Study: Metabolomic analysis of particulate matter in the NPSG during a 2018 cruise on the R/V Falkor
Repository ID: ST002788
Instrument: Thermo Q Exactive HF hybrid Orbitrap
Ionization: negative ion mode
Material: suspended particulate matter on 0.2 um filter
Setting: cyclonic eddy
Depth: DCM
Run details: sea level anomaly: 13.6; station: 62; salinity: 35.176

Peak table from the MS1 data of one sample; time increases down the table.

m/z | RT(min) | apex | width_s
61.027 | 3.36 | 3.0e5 | 19
65.997 | 3.36 | 2.9e5 | 16
60.967 | 3.36 | 2.7e5 | 11
136.051 | 3.36 | 1.8e5 | 11
60.974 | 3.36 | 1.8e5 | 19
336.328 | 3.36 | 1.6e5 | 51
110.035 | 3.36 | 1.5e5 | 13
111.055 | 3.36 | 1.5e5 | 14
95.024 | 3.36 | 1.5e5 | 7
138.066 | 3.36 | 1.2e5 | 19
111.019 | 3.36 | 1.2e5 | 10
122.035 | 3.36 | 1.1e5 | 8
151.039 | 3.36 | 1.1e5 | 17
61.998 | 3.37 | 1.8e5 | 11
365.181 | 3.37 | 9.9e4 | 9
144.056 | 3.39 | 1.5e5 | 6
215.165 | 3.39 | 1.3e5 | 34
145.086 | 3.39 | 6.2e4 | 5
163.062 | 3.40 | 2.3e5 | 9
301.166 | 3.40 | 1.6e5 | 31
124.051 | 3.40 | 1.2e5 | 11
305.161 | 3.40 | 8.7e4 | 8
68.013 | 3.42 | 3.1e5 | 13
249.970 | 3.42 | 2.3e5 | 51
107.024 | 3.42 | 1.9e5 | 45
285.135 | 3.42 | 1.7e5 | 17
61.010 | 3.42 | 1.5e5 | 26
359.172 | 3.42 | 1.4e5 | 23
345.156 | 3.42 | 1.4e5 | 110
78.918 | 3.42 | 1.3e5 | 27
133.051 | 3.42 | 1.2e5 | 13
211.097 | 3.42 | 9.7e4 | 6
61.018 | 3.43 | 3.0e5 | 4
65.013 | 3.43 | 2.3e5 | 11
99.019 | 3.43 | 1.6e5 | 7
215.129 | 3.43 | 1.1e5 | 10
140.965 | 3.45 | 1.5e5 | 67
60.974 | 3.45 | 1.4e5 | 32
123.044 | 3.45 | 9.9e4 | 15
205.108 | 3.46 | 1.0e5 | 7
